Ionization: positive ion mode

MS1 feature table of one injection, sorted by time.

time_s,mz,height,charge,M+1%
160,158.083,4.1e0,-,-
161,151.950,4.1e0,-,-
161,110.014,6.1e0,-,-
162,444.257,3.0e0,-,-
162,308.097,6.2e1,-,-
162,221.121,4.7e1,-,-
163,158.012,4.1e0,-,-
163,139.991,8.1e0,-,-
163,100.503,6.1e0,-,-
163,491.167,3.0e0,-,-
163,439.125,2.0e0,-,-
164,166.090,5.1e0,-,-
165,141.964,4.4e1,-,-
165,186.958,2.8e1,-,-
165,117.943,1.2e1,-,-
166,114.080,1.1e1,-,-
166,140.993,5.1e0,-,-
166,101.947,2.0e0,-,-
167,113.968,6.0e1,-,-
167,158.082,1.2e1,-,-
167,182.963,1.2e1,-,-
167,202.952,3.1e0,-,-
167,186.954,2.1e1,-,-
168,501.169,2.0e0,-,-
168,100.511,8.1e0,-,-
168,107.061,2.0e0,-,-
169,140.965,4.1e0,-,-
169,102.012,3.0e0,-,-
169,142.961,5.1e0,-,-
169,296.104,2.0e0,-,-
170,203.135,4.0e1,-,-
170,139.023,1.2e1,-,-
170,158.008,6.1e0,-,-
170,170.992,2.0e0,-,-
170,112.962,1.7e1,-,-
170,111.985,1.2e1,-,-
170,149.948,5.4e0,-,-
171,233.153,2.6e1,-,-
171,231.969,1.7e1,-,-
171,220.065,7.1e0,-,-
